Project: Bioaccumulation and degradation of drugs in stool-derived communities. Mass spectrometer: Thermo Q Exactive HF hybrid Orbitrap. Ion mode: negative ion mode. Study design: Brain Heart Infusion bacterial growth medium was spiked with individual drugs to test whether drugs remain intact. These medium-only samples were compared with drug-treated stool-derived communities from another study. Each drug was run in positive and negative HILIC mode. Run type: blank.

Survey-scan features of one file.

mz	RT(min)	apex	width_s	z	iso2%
295.021	1.81	2.7e4	3	-	-
88.008	1.81	2.6e4	5	-	-
245.024	1.81	2.5e4	2	-	-
71.013	1.81	2.5e4	2	-	-
365.007	1.81	2.5e4	6	-	-
173.118	1.81	2.2e4	3	-	-
233.936	1.81	2.1e4	2	-	-
235.020	1.81	2.4e4	4	-	-
90.933	1.82	4.7e4	40	-	-
198.954	1.82	3.6e4	16	-	-
169.086	1.82	2.9e4	19	-	-
187.042	1.82	2.9e4	3	-	-
275.038	1.82	2.8e4	3	-	-
397.013	1.82	2.7e4	4	-	-
184.993	1.83	3.1e4	11	-	-
143.034	1.83	2.8e4	5	-	-
148.942	1.83	2.3e4	4	-	-
188.941	1.83	2.2e4	4	-	-
196.022	1.83	2.1e4	1	-	-
417.037	1.83	2.4e4	4	-	-
383.035	1.83	2.2e4	3	-	-
112.990	1.84	6.1e4	7	-	-
212.916	1.84	5.2e4	40	-	-
110.024	1.84	3.4e4	15	-	-
109.029	1.84	2.6e4	8	-	-
233.004	1.84	2.5e4	3	-	-
65.014	1.84	2.3e4	2	-	-
146.024	1.84	2.2e4	7	-	-
112.962	1.84	2.0e5	2	-	-
387.842	1.84	6.2e4	36	-	-
486.766	1.84	5.5e4	35	-	-
190.879	1.84	4.9e4	5	-	-
99.044	1.84	4.9e4	7	-	-
123.901	1.84	3.1e4	4	-	-
482.789	1.84	2.7e4	5	-	-
157.086	1.84	2.5e4	3	-	-
377.007	1.84	2.2e4	6	-	-
260.971	1.84	6.3e4	5	-	-
108.045	1.84	3.0e4	23	-	-
281.005	1.84	2.9e4	3	-	-
